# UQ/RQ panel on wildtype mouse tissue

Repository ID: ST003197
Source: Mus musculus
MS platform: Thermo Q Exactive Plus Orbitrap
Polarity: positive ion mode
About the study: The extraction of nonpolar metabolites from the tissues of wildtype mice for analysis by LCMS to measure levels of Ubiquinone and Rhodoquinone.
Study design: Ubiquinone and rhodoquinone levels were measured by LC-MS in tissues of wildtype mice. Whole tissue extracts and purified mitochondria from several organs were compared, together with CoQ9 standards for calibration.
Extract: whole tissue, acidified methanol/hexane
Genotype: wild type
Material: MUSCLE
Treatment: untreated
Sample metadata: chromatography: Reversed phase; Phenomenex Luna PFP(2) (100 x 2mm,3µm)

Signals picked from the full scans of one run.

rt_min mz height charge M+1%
7.77 815.646 2.2e4 1 67
7.78 963.738 3.1e4 - -
7.78 786.586 2.6e4 - -
7.79 683.431 2.5e4 - -
7.80 899.726 5.1e4 - -
7.80 855.631 5.0e4 - -
7.80 803.598 3.2e4 - -
7.80 843.689 3.0e4 1 51
7.80 846.623 2.3e4 - -
7.80 900.684 2.1e4 - -
7.80 789.609 2.1e4 - -
7.80 830.637 2.0e4 - -
7.81 631.640 5.5e4 - -
7.81 817.472 4.8e4 - -
7.81 645.447 3.4e4 - -
7.81 954.723 3.4e4 - -
7.81 864.630 2.8e4 - -
7.81 902.666 2.5e4 - -
7.81 648.466 2.5e4 - -
7.81 930.693 2.4e4 - -
7.81 900.793 2.2e4 - -
7.81 853.607 2.0e4 1 56
7.81 727.471 2.0e4 - -
7.81 651.444 2.0e4 - -
7.82 962.720 2.1e4 - -
7.83 647.471 5.5e4 - -
7.83 811.583 4.0e4 - -
7.83 950.668 2.7e4 - -
7.83 661.443 2.4e4 - -
7.83 733.549 2.3e4 - -
7.83 877.617 2.0e4 - -
7.83 749.532 2.0e4 - -
7.85 602.597 2.2e4 - -
7.86 961.717 2.6e4 - -
7.86 783.578 2.2e4 - -
7.87 814.652 2.9e4 - -
7.87 699.398 2.6e4 - -
7.87 853.589 2.0e4 - -
7.88 843.719 2.8e4 - -
7.89 737.550 2.2e4 - -
7.94 683.431 2.8e4 - -
7.94 930.686 2.6e4 - -
7.94 635.431 2.5e4 - -
7.94 853.607 2.1e4 - -
7.95 829.624 3.0e4 - -
7.95 888.755 2.5e4 - -
7.95 609.360 2.1e4 - -
7.96 957.699 2.2e4 - -
7.97 946.732 2.7e4 - -
7.97 688.521 2.6e4 - -
7.98 963.721 2.6e4 1 70
7.98 864.621 2.6e4 - -
7.98 691.494 2.5e4 - -
7.98 821.595 2.4e4 - -
7.98 900.670 2.4e4 - -
7.99 853.588 2.4e4 - -
8.00 813.620 3.7e4 - -
8.00 616.591 3.7e4 - -
8.00 901.677 3.6e4 1 66
8.00 947.724 3.3e4 - -
8.00 645.447 2.9e4 - -
8.00 786.595 2.8e4 - -
8.00 955.736 2.7e4 - -
8.00 792.551 2.1e4 - -
8.00 659.513 2.1e4 - -
8.01 825.576 2.4e4 - -
8.01 727.463 2.3e4 - -
8.01 789.603 2.1e4 - -
8.01 688.531 2.4e4 - -
8.02 942.739 3.3e4 - -
8.02 645.456 3.3e4 - -
8.02 837.590 3.2e4 - -
8.02 954.752 3.1e4 - -
8.02 830.647 2.8e4 - -
8.02 965.731 2.6e4 - -
8.02 674.497 2.2e4 - -
8.02 874.782 2.1e4 - -
8.02 964.738 2.1e4 - -
8.02 716.561 2.0e4 - -
8.02 716.548 2.0e4 - -
8.02 888.756 2.5e4 - -
8.02 818.450 2.4e4 - -
8.03 673.491 3.4e4 - -
8.03 929.183 3.1e4 - -
8.03 928.187 3.0e4 - -
8.03 880.608 2.9e4 - -
8.03 965.724 2.8e4 1 48
8.03 635.440 2.4e4 - -
8.03 864.632 2.0e4 - -
8.03 815.653 2.4e4 - -
8.03 788.609 2.3e4 - -
8.03 737.550 2.2e4 - -
8.03 901.692 3.5e4 - -
8.03 687.381 3.3e4 - -
8.03 761.576 2.2e4 - -
8.03 810.566 2.0e4 - -
8.04 701.411 5.2e4 - -
8.04 619.436 4.6e4 - -
8.04 947.691 4.1e4 - -
8.04 856.644 3.8e4 - -
8.04 927.187 3.6e4 - -
8.04 706.496 3.4e4 - -
8.04 954.761 3.1e4 - -
8.04 969.729 2.8e4 - -
8.04 635.429 2.7e4 - -
8.04 731.410 2.7e4 - -
8.04 817.608 2.6e4 - -
8.04 851.578 2.5e4 - -
8.04 683.448 2.5e4 - -
8.04 797.547 2.5e4 - -
8.04 861.487 2.4e4 - -
8.04 602.600 2.4e4 - -
8.04 830.636 2.4e4 - -
8.04 930.672 2.3e4 - -
8.04 687.531 2.3e4 - -
8.04 812.624 2.2e4 - -
8.04 977.795 2.1e4 - -
8.04 762.564 2.1e4 - -
8.04 749.534 2.1e4 - -
8.04 609.357 2.0e4 - -
8.04 817.444 4.5e4 - -
8.04 845.623 3.4e4 - -
8.04 825.578 3.0e4 - -
8.04 961.712 2.4e4 1 61
8.05 930.879 2.8e4 - -
8.05 889.673 5.5e4 - -
8.05 855.643 4.8e4 - -
8.05 929.683 4.6e4 - -
8.05 714.442 4.2e4 - -
8.05 916.690 3.7e4 - -
8.05 645.448 3.7e4 - -
8.05 814.640 3.5e4 - -
8.05 707.484 3.3e4 - -
8.05 902.681 2.8e4 - -
8.05 890.645 2.3e4 - -
8.05 977.772 2.2e4 - -
8.05 798.684 2.1e4 - -
8.05 823.641 2.0e4 - -
8.05 705.504 3.4e4 - -
8.05 947.708 3.2e4 - -
8.05 761.579 2.6e4 - -
8.05 766.516 2.3e4 1 71
8.05 727.454 2.1e4 - -
8.05 642.506 2.1e4 - -
8.05 758.588 2.0e4 - -
8.05 874.805 2.0e4 - -
8.05 838.605 2.0e4 - -
8.06 703.509 2.0e4 - -
8.06 888.758 2.8e4 - -
8.06 631.539 2.7e4 - -
8.06 755.563 2.3e4 - -
8.06 810.549 2.2e4 - -
8.06 792.556 2.1e4 - -
8.06 900.672 2.1e4 - -
8.06 861.619 2.6e4 - -
8.06 661.443 2.5e4 - -
8.06 796.642 2.3e4 - -
8.06 845.614 2.1e4 - -
8.06 842.696 3.6e4 - -
8.06 699.397 3.2e4 - -
8.06 707.493 2.7e4 - -
8.06 688.529 2.5e4 - -
8.06 659.533 2.2e4 - -
8.06 821.602 2.2e4 - -
8.07 930.846 2.1e4 - -
8.07 774.447 3.2e4 - -
8.07 675.502 3.0e4 - -
8.07 802.609 2.7e4 - -
8.07 947.716 3.2e4 - -
8.07 899.721 5.2e4 - -
8.07 757.469 4.6e4 - -
8.07 788.600 3.5e4 - -
8.07 971.741 2.3e4 1 82
8.07 851.596 2.1e4 - -
8.08 904.828 3.1e4 - -
8.08 696.655 3.0e4 - -
8.08 931.852 2.0e4 - -
8.08 774.434 4.9e4 - -
8.08 967.702 3.5e4 - -
8.08 910.263 3.2e4 1 44
8.08 820.602 3.1e4 - -
8.08 815.647 2.9e4 - -
8.08 946.721 2.9e4 - -
8.08 759.584 2.7e4 - -
8.08 930.685 2.6e4 - -
8.08 961.691 2.4e4 - -
8.08 723.488 2.4e4 - -
8.08 809.556 2.4e4 - -
8.08 800.575 2.4e4 - -
8.08 640.586 2.2e4 - -
8.08 978.791 2.1e4 - -
8.08 950.667 2.5e4 - -
8.08 899.741 4.5e4 - -
8.08 785.572 3.7e4 - -
8.08 840.683 3.1e4 - -
8.09 635.434 2.9e4 - -
8.09 774.572 2.7e4 - -
8.09 731.407 2.1e4 - -
8.09 817.602 2.1e4 1 73
8.10 833.440 2.5e4 - -
8.10 929.675 3.3e4 - -
8.10 842.702 2.7e4 - -
8.10 967.714 2.4e4 - -
8.10 789.601 2.2e4 - -
8.10 832.641 2.0e4 - -
8.10 813.622 2.7e4 - -
8.10 759.570 2.5e4 - -
8.10 691.494 2.0e4 - -
8.10 837.591 2.7e4 - -
8.11 815.638 2.3e4 - -
8.11 811.565 2.9e4 - -
8.11 904.829 5.1e4 - -
8.12 955.728 2.5e4 - -
8.12 890.659 2.4e4 - -
8.12 969.752 2.3e4 - -
8.12 731.422 2.3e4 - -
8.12 879.757 2.1e4 - -
8.12 616.592 2.6e4 1 26
8.13 843.686 3.7e4 1 46
8.13 645.452 3.6e4 - -
8.13 864.617 3.5e4 - -
8.13 815.650 3.4e4 - -
8.13 944.722 3.3e4 - -
8.13 817.609 3.2e4 - -
8.13 618.620 3.1e4 - -
8.13 825.580 3.0e4 1 43
8.13 631.539 2.9e4 - -
8.13 705.513 2.6e4 - -
8.13 851.581 2.6e4 1 52
8.13 930.691 2.6e4 - -
8.13 755.562 2.5e4 - -
8.13 904.671 2.3e4 - -
8.13 635.426 2.2e4 - -
8.13 860.695 2.1e4 - -
8.13 829.620 4.0e4 - -
8.13 814.648 3.4e4 - -
8.13 793.566 2.3e4 - -
8.13 797.547 2.2e4 - -
8.13 796.644 2.0e4 - -
8.13 759.572 3.6e4 - -
8.13 942.731 3.0e4 - -
8.13 648.474 2.8e4 - -
8.13 853.599 2.7e4 1 63
8.13 702.413 2.2e4 - -
8.13 683.448 2.1e4 - -
8.13 929.189 2.0e4 - -
8.13 953.737 5.4e4 - -
8.13 811.581 3.6e4 - -
8.13 788.606 3.3e4 1 80
8.13 950.685 3.2e4 - -
8.13 864.628 2.6e4 - -
8.13 830.642 2.5e4 - -
8.13 821.599 2.4e4 - -
8.13 731.406 2.4e4 - -
8.13 810.551 2.1e4 - -
8.14 855.639 5.6e4 - -
8.14 947.711 3.7e4 - -
8.14 888.749 3.2e4 - -
8.14 955.727 3.0e4 - -
8.14 800.581 2.8e4 - -
8.14 748.539 2.5e4 - -
8.14 838.606 2.5e4 - -
8.14 783.562 2.2e4 - -
8.14 849.604 2.1e4 - -
8.15 928.735 4.5e4 - -
8.15 818.474 3.1e4 - -
8.15 629.482 2.9e4 - -
8.15 847.629 2.8e4 - -
8.15 753.499 2.7e4 1 37
8.15 977.762 2.5e4 - -
8.15 797.640 2.4e4 - -
8.15 825.572 2.3e4 - -
8.15 815.659 2.3e4 - -
8.15 624.581 2.0e4 - -
8.15 904.832 5.6e4 1 52
8.15 737.552 2.6e4 - -
8.15 950.667 2.4e4 - -
8.15 691.482 2.2e4 - -
8.15 749.530 2.0e4 - -
8.15 798.673 2.0e4 - -
8.15 899.748 5.7e4 - -
8.15 639.413 2.5e4 - -
8.15 674.500 2.1e4 - -
8.16 916.690 3.3e4 - -
8.16 796.535 2.5e4 - -
8.16 761.580 2.7e4 - -
8.16 888.761 2.7e4 - -
8.16 928.724 5.7e4 - -
8.16 839.650 5.2e4 - -
8.16 906.661 5.1e4 - -
8.16 681.489 4.5e4 - -
8.16 859.693 4.3e4 - -
8.16 872.749 4.1e4 - -
8.16 671.469 4.1e4 - -
8.16 950.678 3.8e4 - -
8.16 842.704 3.5e4 - -
8.16 965.725 3.4e4 - -
8.16 702.415 3.0e4 - -
8.16 930.681 2.9e4 - -
8.16 833.420 2.9e4 - -
8.16 971.748 2.8e4 - -
8.16 635.436 2.7e4 - -
8.16 721.483 2.5e4 - -
8.16 769.615 2.3e4 - -
8.16 758.588 2.3e4 - -
8.16 927.189 2.3e4 - -
8.16 716.560 2.2e4 - -
8.16 877.610 2.1e4 - -
8.16 745.517 2.1e4 - -
8.16 799.571 5.1e4 - -
8.16 945.730 5.0e4 - -
8.16 649.447 4.8e4 - -
8.16 929.689 4.7e4 - -
8.16 605.410 4.4e4 - -
8.16 963.729 3.1e4 - -
8.16 753.500 2.6e4 - -
8.16 864.625 2.4e4 - -
8.17 673.488 4.5e4 - -
8.17 947.727 4.3e4 - -
8.17 759.578 3.7e4 - -
8.17 770.625 3.1e4 - -
8.17 861.620 3.1e4 - -
8.17 969.742 3.1e4 - -
8.17 836.572 2.9e4 - -
8.17 675.511 2.9e4 - -
8.17 954.746 2.8e4 - -
8.17 902.687 2.8e4 - -
8.17 793.557 2.8e4 - -
8.17 661.444 2.6e4 - -
8.17 659.532 2.5e4 - -
8.17 792.547 2.5e4 - -
8.17 730.554 2.3e4 - -
8.17 622.435 2.3e4 - -
8.17 771.602 2.3e4 - -
8.17 851.573 2.0e4 - -
8.17 957.705 2.0e4 1 74
8.17 616.592 3.9e4 - -
8.17 687.383 3.1e4 - -
8.17 705.513 2.5e4 - -
8.17 658.511 2.5e4 - -
8.17 831.639 2.2e4 - -
8.17 833.590 2.1e4 - -
8.17 646.627 2.1e4 - -
8.17 928.739 4.3e4 - -
8.17 757.596 3.0e4 - -
8.17 903.628 2.7e4 - -
8.17 813.608 4.3e4 - -
8.17 827.597 3.4e4 - -
8.17 967.732 3.3e4 - -
8.17 903.647 3.1e4 - -
8.17 809.555 2.6e4 - -
8.17 975.738 2.0e4 - -
8.18 945.725 3.4e4 - -
8.18 648.467 2.4e4 - -
8.18 640.588 2.0e4 - -
8.19 609.358 2.6e4 - -
8.19 836.577 2.4e4 - -
8.19 973.734 2.4e4 - -
8.19 814.635 2.3e4 - -
8.19 605.535 4.2e4 - -
8.19 840.682 3.6e4 - -
8.19 800.574 2.7e4 - -
8.19 731.408 2.4e4 - -
8.19 954.725 2.3e4 - -
8.19 792.557 2.3e4 - -
8.19 830.637 2.2e4 - -
8.19 622.437 2.2e4 - -
8.19 674.497 2.2e4 - -
8.19 748.542 2.0e4 - -
8.19 904.853 5.0e4 - -
8.19 946.726 2.8e4 - -
8.19 838.614 2.4e4 - -
8.19 847.624 2.3e4 - -
8.19 753.507 2.1e4 - -
8.19 639.416 2.1e4 - -
8.20 701.412 4.7e4 - -
8.20 797.546 2.4e4 - -
8.20 888.750 2.3e4 - -
8.20 600.478 2.2e4 - -
8.20 880.635 2.3e4 - -
8.21 631.624 3.6e4 - -
8.22 967.717 2.9e4 1 53
8.22 814.654 2.9e4 - -
8.22 671.476 2.4e4 - -
8.22 705.501 2.3e4 - -
8.22 792.551 2.2e4 - -
8.22 929.703 3.2e4 - -
8.22 828.619 2.0e4 - -
8.23 631.642 4.9e4 - -
8.23 757.446 4.9e4 - -
8.23 928.717 4.6e4 - -
8.23 774.446 4.3e4 - -
8.23 829.627 3.7e4 - -
8.23 859.694 3.6e4 - -
8.23 814.636 3.5e4 - -
8.23 880.614 3.4e4 - -
8.23 945.740 3.4e4 - -
8.23 785.568 3.1e4 - -
8.23 965.726 2.9e4 - -
8.23 827.593 2.8e4 - -
